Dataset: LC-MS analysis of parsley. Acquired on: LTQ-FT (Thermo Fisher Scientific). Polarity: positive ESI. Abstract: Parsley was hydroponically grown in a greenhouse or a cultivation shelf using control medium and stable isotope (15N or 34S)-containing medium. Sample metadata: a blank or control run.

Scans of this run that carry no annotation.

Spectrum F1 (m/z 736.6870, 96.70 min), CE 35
strong (>30%): 676.4142 678.4475 718.2418 719.0870
medium (5-30%): 321.1372 394.4521 447.5413 465.2928 546.5542 550.4512 553.6149 575.4077 606.2991 616.3251 618.9900 620.1685 622.6249 630.4399 647.4456 649.4150 654.2305 677.1273 679.4941 682.9656 688.7475 689.9413 700.5994 701.7724

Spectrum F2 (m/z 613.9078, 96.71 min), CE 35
strong (>30%): 595.3178 596.2946
medium (5-30%): 293.1319 307.0099 308.0284 311.1891 324.9270 337.3664 341.1552 380.9131 397.3702 409.1431 419.2033 423.2972 425.3674 441.1746 474.2010 483.3220 509.4413 525.4919 539.4606 553.5970 560.5605 567.4894 570.4139 577.5197 578.2309 581.2649

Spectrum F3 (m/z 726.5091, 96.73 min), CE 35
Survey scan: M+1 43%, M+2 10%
strong (>30%): 596.8570 597.5005 708.2399 709.1329
medium (5-30%): 252.0537 337.1454 338.3428 408.4285 413.2120 435.1165 439.2794 462.5575 477.2735 481.9629 561.6003 562.8703 573.4303 579.9562 594.2535 613.1683 638.1806 664.4155 666.8414 667.6563 670.9108 673.7856 684.4441 691.3924

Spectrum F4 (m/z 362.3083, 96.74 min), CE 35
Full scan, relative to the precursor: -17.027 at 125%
strong (>30%): 344.2855 345.1323
medium (5-30%): 153.1035 178.9920 192.2313 202.7928 213.0086 215.1446 240.0243 243.2782 255.1017 280.2091 298.7644 302.0047 304.2740 317.2110 327.0167 331.3962 333.2601 334.3589
weak (<5%): 152.0367 166.1168 234.0322 287.7793 319.3526

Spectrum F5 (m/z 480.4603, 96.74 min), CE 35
strong (>30%): 377.3137 420.4312 421.2893 422.2368 462.4810 463.3843
medium (5-30%): 265.0298 293.0770 312.3277 319.2509 320.2776 324.0726 335.1998 337.2975 349.0955 364.4503 365.2501 382.2973 392.1578 393.3068 405.3216 423.4005 435.2770 437.9805 439.1140 439.9543 444.1840 453.1153

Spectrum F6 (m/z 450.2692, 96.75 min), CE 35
strong (>30%): 390.4251 392.2288 431.4963 432.4494
medium (5-30%): 167.1405 168.7886 180.8589 191.0659 250.1072 278.2728 290.3078 323.2771 331.3101 348.3644 349.3362 350.2827 359.2272 360.3442 362.3387 391.3076 393.2328 394.2469 395.8310 403.7294 404.3563 405.7129 407.3460 433.3299

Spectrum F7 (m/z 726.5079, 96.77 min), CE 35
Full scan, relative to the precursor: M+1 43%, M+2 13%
strong (>30%): 597.4798 708.5629 709.2451
medium (5-30%): 243.1610 272.1726 278.8936 344.9747 353.2861 387.6727 388.3373 411.1757 437.2522 444.2757 449.3491 457.7189 467.3450 489.3854 496.4708 534.0428 552.2718 554.2856 601.4898 627.4515 657.3941 675.6485 681.4405 694.4967 707.2988

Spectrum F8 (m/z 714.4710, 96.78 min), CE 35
strong (>30%): 696.2265 697.3362
medium (5-30%): 209.0580 267.3143 351.1894 360.4109 369.1236 411.0198 417.2596 434.0840 441.4042 452.3762 468.5196 514.1698 526.2837 536.7442 554.2935 589.3999 626.4911 631.3049 646.5995 651.7831 654.4807 655.6035 660.7599 670.4958 673.0203 695.3345

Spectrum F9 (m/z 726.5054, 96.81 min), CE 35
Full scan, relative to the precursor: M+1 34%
strong (>30%): 597.4780 708.6108 709.3072
medium (5-30%): 219.0449 333.0512 405.5001 410.4050 412.1752 419.3159 423.2685 450.1665 457.1353 463.5473 521.1852 536.5522 555.6766 570.4706 599.7836 609.2468 625.5257 638.6120 647.3640 673.2917 680.6545 684.8239 690.8302 695.5143 707.8618

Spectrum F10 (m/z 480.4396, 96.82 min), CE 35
strong (>30%): 422.1383 423.2570 462.1349 463.0827
medium (5-30%): 176.8984 268.8291 289.1116 295.3293 306.0770 335.2808 352.4178 374.2428 375.0938 377.9058 379.0558 381.2697 390.3018 399.7742 404.7353 405.3487 406.3034 420.3224 421.2466 435.4001 436.1495 438.7355 444.4687 452.3481

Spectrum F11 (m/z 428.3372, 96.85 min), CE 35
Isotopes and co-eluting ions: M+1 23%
strong (>30%): 271.0364 354.2603 397.1783 410.3818
medium (5-30%): 147.1147 179.0667 268.1371 280.1410 297.8631 308.2793 309.1609 311.2253 312.3228 315.2459 316.1448 327.6768 340.1007 363.2473 368.4164 370.2840 372.0148 379.4344 382.3181 385.3951 392.9122 400.4083 408.1115 412.1007

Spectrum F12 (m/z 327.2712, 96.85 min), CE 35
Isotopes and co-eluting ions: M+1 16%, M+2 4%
strong (>30%): 311.1678
medium (5-30%): 136.8207 181.0425 183.0735 197.0926 251.0064 252.9789 255.1311 269.3225 292.9760 297.1765
weak (<5%): 174.9713 214.9749 229.0160 249.1645 267.1329 283.0499 312.2025

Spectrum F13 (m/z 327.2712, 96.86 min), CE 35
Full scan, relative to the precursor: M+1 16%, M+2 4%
strong (>30%): 310.1808
weak (<5%): 292.2053 311.2118

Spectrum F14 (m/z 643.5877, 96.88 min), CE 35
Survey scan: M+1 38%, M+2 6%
strong (>30%): 570.0353 626.5515 627.3784
medium (5-30%): 211.1739 307.1057 332.3698 357.2847 359.3651 391.2996 409.3387 422.2803 431.2653 437.2311 439.1696 459.3452 467.9139 512.3502 517.0867 537.5023 540.0716 567.1260 584.0007 584.9389 586.6149 595.0142 598.0989 600.4807 608.4127

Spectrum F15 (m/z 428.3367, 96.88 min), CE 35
strong (>30%): 410.2673
medium (5-30%): 161.1868 170.1778 194.1506 228.1238 239.1888 240.2222 242.2293 255.1945 271.0493 275.2001 297.0966 301.2877 314.3094 315.3351 316.1772 324.1624 336.2689 340.2803 341.0714 352.1705 354.1272 382.8401 385.3318 392.3427 397.0913 411.2954 412.0821

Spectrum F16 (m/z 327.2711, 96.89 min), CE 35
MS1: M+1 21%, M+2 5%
strong (>30%): 310.2715
medium (5-30%): 250.2236 292.1004 297.1371
weak (<5%): 214.0809 282.2370

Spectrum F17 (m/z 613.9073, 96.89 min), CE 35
strong (>30%): 381.1762 594.8348 595.6327
medium (5-30%): 195.0900 225.0721 267.1851 295.3333 310.0772 321.2779 337.3521 347.0657 351.3337 354.9332 355.8018 369.2475 376.9955 383.3130 409.3627 511.6501 539.4485 551.4217 552.7805 553.5401 554.3309 555.4940 569.4941 577.5196 596.6581

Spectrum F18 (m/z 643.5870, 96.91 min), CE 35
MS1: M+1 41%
strong (>30%): 608.8560 626.4258 627.5359
medium (5-30%): 208.9435 269.3001 295.2533 317.2938 333.2258 355.1249 372.1932 382.1733 398.4543 411.4343 417.2595 431.0486 459.3541 466.3519 477.0334 480.4462 513.2126 540.3234 543.4134 552.2114 557.3962 582.1666 590.4359 609.5582 613.0770

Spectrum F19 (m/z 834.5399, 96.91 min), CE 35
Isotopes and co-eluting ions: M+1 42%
strong (>30%): 335.3415 539.2194 561.2851 573.5712 591.2475 799.4970 817.2233
medium (5-30%): 331.1053 353.0516 451.4479 465.2986 469.3954 499.4136 515.4589 524.1791 576.1464 579.4968 596.2464 636.3913 676.3694 745.5049 746.1541 774.6728 780.8790 781.6323 788.6894 792.3630
weak (<5%): 315.1436

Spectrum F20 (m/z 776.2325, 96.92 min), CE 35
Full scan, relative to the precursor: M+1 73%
strong (>30%): 281.1079 502.9343 715.5849 717.6131 757.6743
medium (5-30%): 248.9716 267.0529 308.9613 341.3067 343.2171 355.1365 355.9285 428.8684 508.9720 519.4359 531.2750 587.7626 603.4849 655.4444 675.2411 687.7720 713.7023 716.3530 729.4909 739.1656 740.3072 740.9812 758.6717

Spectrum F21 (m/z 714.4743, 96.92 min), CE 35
strong (>30%): 696.4818 697.3936 698.4716
medium (5-30%): 274.9481 279.1705 295.0855 296.2531 314.2327 394.4372 408.0375 486.4233 497.7963 531.3430 585.3139 598.2056 602.1751 629.6733 647.0856 651.2086 654.3091 655.9654 660.6985 670.3755 672.1556 678.0466 679.2820 680.3455 695.4518

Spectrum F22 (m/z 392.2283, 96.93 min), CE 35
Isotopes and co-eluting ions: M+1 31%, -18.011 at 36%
strong (>30%): 334.4125 374.3684
medium (5-30%): 203.9585 208.0053 211.0158 212.9827 225.1745 232.9619 257.9931 260.2664 261.9927 262.9481 276.3031 286.7472 290.1776 301.1969 321.1874 331.8321 343.0229 348.3821 354.7210 361.2608 375.2382
weak (<5%): 167.0196 168.9519 222.1487 289.0002

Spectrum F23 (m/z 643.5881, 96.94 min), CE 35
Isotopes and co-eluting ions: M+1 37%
strong (>30%): 583.5106 598.6931 608.7650 626.4832 627.3191
medium (5-30%): 240.1395 296.0010 323.4024 349.2926 392.3435 393.2015 395.2157 398.9742 400.8036 433.2496 472.3577 532.8508 540.3210 541.1115 542.1949 543.0344 554.3911 569.5765 587.2358 591.2155 595.2358 600.8120 627.9647

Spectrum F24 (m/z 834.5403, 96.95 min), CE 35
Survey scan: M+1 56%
strong (>30%): 313.2701 335.3760 573.3442 591.1464 817.0344
medium (5-30%): 351.0791 353.0920 362.2700 451.4023 465.3339 539.4367 561.2827 579.0415 745.5404 763.4158 781.5232 799.3743 817.7076
weak (<5%): 356.2166 504.3066 615.4876 774.8000

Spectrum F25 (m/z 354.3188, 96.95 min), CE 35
strong (>30%): 336.2240
medium (5-30%): 313.3550 331.3012
weak (<5%): 295.2120 330.6637

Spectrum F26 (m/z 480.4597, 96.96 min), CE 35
strong (>30%): 392.3122 393.3790 420.3154 421.2426 422.1848 435.4881 462.3109 463.2331
medium (5-30%): 251.2740 279.1652 281.0692 293.2288 307.1812 308.1741 322.1605 326.3452 336.3650 337.2940 351.4174 362.4348 366.7538 378.2085 379.3969 401.4244 423.3030 436.4956 437.3709 448.3790

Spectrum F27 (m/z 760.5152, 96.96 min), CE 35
strong (>30%): 714.5415 724.6910 742.3036
medium (5-30%): 341.2035 346.9502 372.3742 405.0684 414.1655 441.4159 466.8628 472.9835 497.5123 521.1223 524.0021 546.6435 572.8569 596.4120 601.7264 656.4246 663.8561 673.6132 698.0258 699.3597 700.2635 702.6801 725.6371 728.9995 741.2288

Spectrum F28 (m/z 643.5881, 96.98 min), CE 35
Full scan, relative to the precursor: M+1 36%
strong (>30%): 295.3074 383.2669 443.2418 515.4177 553.5585 554.9166 583.5767 607.2344 608.2127 625.3093
medium (5-30%): 197.2093 210.9372 267.0568 278.8564 352.9867 382.3591 399.2516 429.0865 455.2338 513.3281 538.3610 555.5688 567.3473 581.7234 585.5983 606.1271 609.2037 612.0594

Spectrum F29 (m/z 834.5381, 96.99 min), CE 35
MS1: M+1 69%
strong (>30%): 313.2458 335.2438 573.4601 591.2725 799.3613 817.3652
medium (5-30%): 317.3259 465.2220 469.3852 507.2451 517.1648 539.3343 561.2629 574.5188 627.8546 763.3051 774.4979 775.4997 816.5123
weak (<5%): 261.2811 364.2706 482.2319 520.3676 556.5582 579.6561

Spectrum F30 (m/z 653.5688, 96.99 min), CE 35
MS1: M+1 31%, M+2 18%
strong (>30%): 383.4184 635.4454
medium (5-30%): 205.1574 215.2591 233.1433 297.2194 323.3203 333.3525 345.2434 351.1849 355.3900 367.2086 369.3752 389.3728 393.3486 401.2499 409.4053 411.3051 422.8994 443.2163 473.5140 480.9350 505.3427 523.4819 565.3779 593.5837 616.9720 636.6823

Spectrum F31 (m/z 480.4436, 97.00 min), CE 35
strong (>30%): 379.3834 380.4144 392.3178 393.4623 418.7836 420.3496 421.2283 422.4205 462.3564 463.3395
medium (5-30%): 212.0016 241.0431 309.3299 319.0207 320.2716 321.6909 324.1595 352.3627 353.2758 376.3462 383.6967 405.1451 419.4133 436.1710 437.5026 444.4565 460.4754 470.8985

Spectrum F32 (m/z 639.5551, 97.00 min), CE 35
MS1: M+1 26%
strong (>30%): 389.3055 406.7843 579.4606 621.4069
medium (5-30%): 281.2706 283.2759 295.2193 312.3001 337.1749 369.3474 371.3169 377.3835 387.4437 395.3100 409.0907 465.2630 467.2251 479.3422 481.4133 509.3972 551.2481 565.4297 581.2300 594.8643 603.4847 605.3605 611.3995 622.3383

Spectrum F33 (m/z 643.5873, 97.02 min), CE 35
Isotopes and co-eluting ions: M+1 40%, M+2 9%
strong (>30%): 295.2162 555.3295 569.1812 581.3624 585.3453 587.1896 597.5101 599.3165 611.5574 625.4661 626.6852
medium (5-30%): 267.2071 267.9841 269.2763 283.2673 309.1400 353.0615 369.3254 370.8345 413.3512 455.3917 495.2990 521.3291 539.1846 578.5850 579.3123 582.5923 583.5661

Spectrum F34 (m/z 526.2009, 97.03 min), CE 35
strong (>30%): 279.2222 437.2570 438.3017 466.4116 467.8397 476.4625 507.4058 508.3904
medium (5-30%): 176.9674 235.2931 265.2860 271.1143 280.8761 297.3101 307.3195 309.2992 338.2119 339.2045 351.2933 352.3447 353.1115 354.1954 364.3292 394.1909 412.2241 424.3865 465.3814 509.2035

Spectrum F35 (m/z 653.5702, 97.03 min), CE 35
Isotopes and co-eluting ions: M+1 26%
strong (>30%): 383.3595 593.3574 635.4714
medium (5-30%): 219.1461 233.1584 270.9734 313.1860 319.1703 333.1862 351.1693 355.1108 369.1555 389.2117 401.1553 403.3676 407.3436 443.2884 467.4200 479.2521 495.5214 507.3005 521.2349 565.5067 595.2396 599.6863 607.5898 609.3797 617.3206

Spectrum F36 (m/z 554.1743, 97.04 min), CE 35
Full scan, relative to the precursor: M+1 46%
strong (>30%): 421.1725 493.3327 523.3566 535.3445 536.3798
medium (5-30%): 305.3555 309.0116 311.0877 335.3455 337.3400 353.2438 365.1945 393.3750 394.3425 405.4769 437.8929 441.1921 463.7748 465.3000 475.3000 477.2678 491.3527 494.3896 495.2346 505.2789 518.2349 519.1210 537.3254

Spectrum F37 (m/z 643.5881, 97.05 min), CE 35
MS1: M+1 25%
strong (>30%): 295.1923 411.2830 455.1190 527.0780 555.2995 585.4754 601.4845 625.5118
medium (5-30%): 253.0293 341.2399 356.0999 399.2611 418.3763 421.1041 439.1970 443.3543 451.2834 485.2387 507.2199 513.3410 571.3955 583.5818 586.7909 597.2552 599.4850 608.6907 609.4697 624.6356

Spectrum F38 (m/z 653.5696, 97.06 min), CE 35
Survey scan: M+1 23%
strong (>30%): 383.3432 635.3614
medium (5-30%): 218.9807 261.0822 269.2025 309.2170 327.2916 345.1238 355.3738 365.3527 377.2534 381.2610 391.3754 393.1815 403.4061 437.3259 467.2690 491.3742 523.3015 579.4387 592.9771 593.6380 599.6946 609.3244 611.9159 617.2529 621.3393 636.2000

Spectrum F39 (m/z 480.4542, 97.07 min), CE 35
strong (>30%): 452.6586 462.4634
medium (5-30%): 152.9410 194.9021 222.2041 237.1985 251.0279 253.0042 281.0196 309.2820 320.2133 322.0772 323.1288 355.3163 363.3189 364.7615 378.3698 393.3118 405.3359 406.3175 418.2074 420.0816 422.1972 423.2241 436.5055 437.3788 445.7318 463.4997

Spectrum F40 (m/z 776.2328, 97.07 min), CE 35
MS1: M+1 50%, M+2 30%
strong (>30%): 281.0617 503.1697 675.5992 715.1740 715.8030 730.0523 740.5612 757.5059 758.6743
medium (5-30%): 248.9974 341.1050 355.1416 370.7260 378.0590 429.0868 441.3328 444.6768 519.0577 521.9582 543.5275 644.7244 687.2529 698.6929 713.6637 716.6962 721.8115 734.4579 745.6279

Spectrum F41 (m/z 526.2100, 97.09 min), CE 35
strong (>30%): 451.4147 508.0420
medium (5-30%): 199.2018 207.2412 233.0335 242.7463 303.2074 307.1005 335.2288 341.2328 352.3268 366.3215 368.1042 393.3088 396.2812 407.6806 423.3770 439.1170 449.2415 463.4028 466.4366 467.2651 468.5120 485.1568 494.8408 495.5762 508.7010 509.3206

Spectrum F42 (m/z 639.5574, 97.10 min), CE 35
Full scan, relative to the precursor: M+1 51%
strong (>30%): 283.3013 389.3749 611.3994 621.4673
medium (5-30%): 249.1178 269.2470 293.2900 301.1383 309.2680 312.3234 333.3878 369.3506 371.2598 387.2141 388.4016 393.2734 407.2515 465.3727 467.1298 494.9448 507.4380 509.3433 551.2116 565.3546 579.3032 593.4875 595.5804 604.4575

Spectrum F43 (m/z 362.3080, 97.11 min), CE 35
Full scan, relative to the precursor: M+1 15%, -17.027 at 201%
strong (>30%): 248.2760 327.0677 344.2192 345.0921
medium (5-30%): 109.0009 129.0562 146.9787 165.2019 168.9872 193.0238 204.2030 236.2009 271.0400 278.7537 285.2016 298.8854 300.2132 305.3124 317.3848 320.0515 326.4053 335.9223

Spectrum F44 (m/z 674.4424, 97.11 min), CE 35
strong (>30%): 363.0413 483.3100 540.7106 559.5450 586.6212 614.1109 616.3602 628.5831 655.7105 656.5668 657.1766
medium (5-30%): 250.8618 277.0998 311.2866 344.9017 520.3727 522.4865 549.3998 557.4832 560.3854 562.8170 574.5340 614.7884 615.6058 625.0602 630.1241 638.5573 639.3779

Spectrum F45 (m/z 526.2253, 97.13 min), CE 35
strong (>30%): 323.0735 423.4737 425.3204 438.3307 468.4146 507.3155 508.2515 509.3824
medium (5-30%): 196.8463 223.0548 249.0777 250.9557 254.0505 269.0643 275.1107 335.3161 350.4083 352.2538 378.4042 381.2688 410.1794 411.3574 415.3017 465.5389 466.3984 483.2377 494.0837 497.4149

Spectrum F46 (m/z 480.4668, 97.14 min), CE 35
strong (>30%): 265.2370 421.4991 422.3504 461.7398 462.4578 463.5295
medium (5-30%): 251.3088 299.3115 308.0204 309.2291 316.2391 319.3123 320.2914 325.0557 348.0980 359.1135 379.1786 381.3530 387.4355 392.1973 393.4093 402.4320 419.4399 420.3421 423.4848 437.2655 444.2798 458.1243

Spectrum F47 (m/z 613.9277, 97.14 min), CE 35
strong (>30%): 365.1719 367.1960 441.3773 555.4799 581.0952 595.3817 596.2538
medium (5-30%): 209.1521 267.1793 296.0341 337.1119 353.0468 398.9901 409.2374 425.2145 455.3286 474.3543 481.3141 483.3176 499.3210 500.4534 524.8137 550.1989 553.3502 554.4302 577.6186 578.5589 582.3370

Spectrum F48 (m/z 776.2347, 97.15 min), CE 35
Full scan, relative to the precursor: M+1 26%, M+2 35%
strong (>30%): 281.1203 502.8669 715.6589 739.8548 757.3414 758.0869
medium (5-30%): 267.0855 324.7803 341.1163 355.1358 429.2787 435.7172 473.4033 487.4467 515.3820 519.1957 532.2191 548.3441 558.6489 617.5490 629.6839 713.5677 714.7834 716.7994 717.6068 740.7321 747.1091 758.7043

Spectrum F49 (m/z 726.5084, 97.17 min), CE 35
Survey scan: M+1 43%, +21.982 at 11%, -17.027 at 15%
strong (>30%): 597.4409 708.3605 709.3588
medium (5-30%): 386.4077 393.2756 405.4388 413.3343 419.1118 429.4760 435.0588 533.2485 537.5173 554.4451 555.5512 558.7501 563.4946 575.1514 581.0125 624.0172 627.5458 640.2570 652.5492 655.1718 666.5381 668.7560 691.3847 695.2439 696.3804

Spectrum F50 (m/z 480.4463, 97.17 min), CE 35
strong (>30%): 362.1590 416.3408 420.3101 422.2223 462.5246 463.3996
medium (5-30%): 215.9667 249.9372 253.0661 291.0870 316.3425 334.3482 344.2119 350.3396 362.8936 378.1947 380.2852 385.1981 391.0239 393.4521 404.3023 406.3017 407.9559 418.3918 421.2286 444.5197 445.4570 448.1786

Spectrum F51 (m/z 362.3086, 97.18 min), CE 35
strong (>30%): 316.0881 344.4053 345.2596
medium (5-30%): 121.1541 166.8292 179.0454 192.2397 207.2176 211.0064 212.1139 222.0433 223.1778 228.1691 236.8808 261.8844 267.0812 278.2575 291.1830 316.7943 317.9985 327.3859 330.2223 331.1758 336.1043 342.3269
weak (<5%): 108.8920 321.0166
